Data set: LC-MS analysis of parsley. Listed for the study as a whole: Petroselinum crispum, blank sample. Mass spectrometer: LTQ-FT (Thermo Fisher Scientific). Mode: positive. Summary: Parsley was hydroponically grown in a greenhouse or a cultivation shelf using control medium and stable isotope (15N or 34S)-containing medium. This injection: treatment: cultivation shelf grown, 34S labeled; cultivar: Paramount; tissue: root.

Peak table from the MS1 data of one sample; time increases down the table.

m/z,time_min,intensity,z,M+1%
407.2782,100.70,2.9e4,-,-
702.5335,100.70,2.1e4,-,-
286.2163,100.75,1.0e5,-,-
598.5018,100.75,6.6e4,-,-
482.4025,100.75,3.6e4,-,-
938.6687,100.81,1.6e5,1,30
431.2556,100.81,1.2e5,-,-
595.5290,100.81,7.6e4,-,-
666.5954,100.81,6.1e4,-,-
721.4400,100.81,5.9e4,-,-
520.3367,100.81,3.1e4,-,-
584.4709,100.81,1.9e4,-,-
207.1015,100.86,1.6e5,-,-
957.5948,100.86,1.4e5,1,56
537.3326,100.86,1.3e5,1,33
512.3375,100.86,1.0e5,-,-
498.3205,100.86,1.0e5,-,-
570.4590,100.86,8.0e4,1,36
747.0958,100.86,4.0e4,-,-
989.6925,100.86,3.9e4,-,-
839.1610,100.86,2.7e4,-,-
363.2313,100.91,9.5e4,-,-
591.3876,100.91,7.9e4,-,-
750.2081,100.91,4.2e4,-,-
679.4428,100.91,3.8e4,-,-
459.3084,100.91,3.1e4,-,-
575.4171,100.91,2.7e4,-,-
461.3162,100.97,1.5e5,-,-
464.3523,100.97,1.3e5,1,34
757.5829,100.97,1.2e5,1,51
492.3518,100.97,9.1e4,-,-
491.3295,100.97,6.4e4,-,-
919.6335,100.97,5.2e4,-,-
518.4639,100.97,2.7e4,-,-
526.2861,100.97,1.4e4,-,-
577.5193,101.03,5.0e4,-,-
658.5122,101.03,4.5e4,-,-
249.2063,101.03,2.7e4,-,-
653.5292,101.03,2.1e4,-,-
526.4317,101.09,8.8e4,-,-
